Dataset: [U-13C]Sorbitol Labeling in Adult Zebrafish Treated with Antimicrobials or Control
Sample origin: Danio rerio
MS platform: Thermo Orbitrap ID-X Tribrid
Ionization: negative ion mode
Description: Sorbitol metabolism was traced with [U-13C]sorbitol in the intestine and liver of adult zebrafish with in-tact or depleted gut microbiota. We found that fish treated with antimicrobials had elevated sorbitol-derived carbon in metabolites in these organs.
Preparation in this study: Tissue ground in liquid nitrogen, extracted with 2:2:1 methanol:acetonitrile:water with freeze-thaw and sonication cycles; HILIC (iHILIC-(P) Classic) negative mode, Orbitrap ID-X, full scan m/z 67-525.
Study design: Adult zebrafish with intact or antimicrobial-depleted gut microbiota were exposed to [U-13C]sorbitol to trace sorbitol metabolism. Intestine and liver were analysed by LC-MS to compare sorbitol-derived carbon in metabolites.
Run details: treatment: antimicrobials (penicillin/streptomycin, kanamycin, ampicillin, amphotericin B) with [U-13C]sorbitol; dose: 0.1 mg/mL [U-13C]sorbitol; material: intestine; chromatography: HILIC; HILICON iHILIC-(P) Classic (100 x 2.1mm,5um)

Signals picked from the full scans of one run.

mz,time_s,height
525.289,82,1.7e4
742.539,82,1.6e4
307.155,82,1.4e4
197.118,82,1.2e4
205.159,82,1.2e4
472.274,82,1.2e4
878.591,82,8.0e3
400.180,82,8.0e4
376.216,82,5.6e4
362.200,82,5.4e4
885.549,82,5.1e4
883.534,82,4.8e4
220.146,82,4.5e4
398.200,82,4.3e4
806.498,82,3.6e4
881.518,82,3.5e4
909.549,82,3.5e4
297.170,82,3.4e4
386.201,82,3.4e4
621.401,82,3.1e4
358.133,82,2.5e4
714.508,82,1.7e4
446.258,82,1.7e4
304.159,82,1.7e4
324.127,82,1.3e4
867.591,82,1.2e4
855.503,82,1.2e4
907.534,82,1.2e4
73.294,82,1.2e4
410.201,82,1.1e4
400.216,82,1.1e4
373.188,82,9.6e3
389.164,82,8.8e3
255.123,82,8.4e3
814.559,82,7.9e3
407.167,82,7.3e3
772.529,82,6.0e3
408.186,82,5.8e3
325.202,82,5.5e3
450.288,82,4.5e3
792.576,82,4.4e3
621.417,82,4.2e3
374.201,82,5.4e4
587.359,82,2.3e4
466.227,82,2.1e4
858.522,82,6.5e3
860.537,82,6.4e3
375.179,82,5.3e3
871.535,82,4.8e3
350.143,82,4.0e3
426.196,83,4.6e4
299.132,83,2.4e4
364.216,83,1.4e4
420.242,83,1.1e4
786.529,83,1.0e4
448.217,83,9.5e3
207.139,83,9.0e3
267.127,83,8.7e3
243.160,83,7.2e3
329.152,83,3.9e4
314.107,83,2.9e4
73.295,83,1.7e4
861.550,83,1.6e4
229.144,83,1.2e4
295.191,83,6.6e3
341.160,83,6.1e3
284.223,83,4.6e3
527.305,84,9.2e4
276.127,84,8.6e4
396.185,84,7.3e4
529.320,84,7.3e4
360.185,84,5.2e4
372.185,84,5.0e4
394.169,84,2.7e4
286.202,84,2.6e4
186.158,84,1.6e4
738.507,84,1.5e4
269.139,84,1.5e4
169.087,84,1.5e4
331.149,84,1.4e4
857.518,84,1.2e4
293.192,84,1.2e4
859.533,84,1.1e4
766.538,84,1.1e4
227.165,84,1.0e4
312.091,84,9.7e3
312.128,84,9.4e3
833.518,84,9.1e3
792.550,84,7.7e3
758.497,84,6.9e3
720.497,84,4.1e3
302.106,84,5.3e4
320.154,84,4.8e4
350.201,84,4.2e4
302.143,84,4.2e4
278.143,84,2.2e4
197.154,84,1.5e4
288.127,84,1.5e4
155.071,84,9.9e3
470.221,84,9.7e3
444.243,84,9.0e3
128.035,84,7.1e3
231.160,84,7.0e3
241.180,84,6.8e3
293.194,84,6.7e3
330.244,84,4.4e3
442.227,85,5.0e4
264.127,85,4.4e4
368.153,85,3.9e4
310.133,85,1.4e4
428.211,85,1.2e4
318.228,85,1.1e4
374.164,85,9.8e3
422.141,85,7.7e3
259.119,85,7.7e3
509.258,85,7.6e3
309.192,85,7.5e3
201.149,85,5.7e3
483.273,85,4.9e3
301.627,85,2.5e4
557.315,85,1.7e4
358.169,85,1.6e4
799.597,85,1.5e4
368.190,85,1.3e4
303.090,85,1.2e4
361.188,85,1.0e4
243.196,85,9.2e3
410.164,85,6.6e3
297.280,85,4.5e3
336.185,85,2.6e4
215.128,85,1.6e4
362.291,85,1.4e4
246.052,85,1.0e4
315.065,85,1.0e4
325.166,85,9.4e3
179.046,85,5.1e3
511.273,86,5.5e4
316.122,86,3.4e4
404.175,86,3.2e4
119.037,86,3.1e4
531.289,86,1.3e4
418.227,86,1.2e4
230.996,86,1.1e4
317.143,86,9.7e3
308.153,86,9.6e3
253.111,86,9.3e3
228.070,86,9.0e3
169.050,86,6.6e3
285.116,86,5.2e3
368.130,86,7.7e4
262.111,86,5.4e4
183.139,86,1.7e4
344.117,86,1.5e4
442.191,86,1.3e4
597.308,86,1.2e4
488.233,86,7.0e3
340.122,86,5.5e3
207.105,86,5.4e3
440.211,87,5.7e4
128.826,87,2.3e4
762.585,87,1.1e4
68.996,87,9.5e3
112.999,87,9.1e3
295.191,87,9.1e3
259.155,87,7.9e3
227.129,87,7.4e3
484.237,87,2.7e4
128.828,87,2.6e4
217.144,87,2.1e4
305.106,87,1.7e4
180.030,87,1.6e4
402.195,87,1.5e4
733.550,87,1.0e4
129.077,87,8.9e3
317.125,87,8.2e3
783.513,87,8.2e3
809.489,87,6.7e3
337.188,87,6.1e3
121.030,87,5.1e3
356.171,88,1.1e5
272.096,88,7.1e4
365.117,88,4.3e4
235.133,88,2.4e4
169.123,88,2.0e4
182.988,88,1.8e4
260.096,88,1.1e4
247.118,88,1.0e4
390.196,88,8.2e4
414.196,88,6.3e4
199.134,88,2.5e4
528.272,88,2.4e4
306.138,88,1.5e4
376.180,88,1.3e4
215.165,88,1.2e4
386.164,88,5.2e4
342.138,88,4.2e4
384.148,89,5.9e4
73.029,89,4.6e4
381.192,89,8.9e4
173.118,89,6.6e4
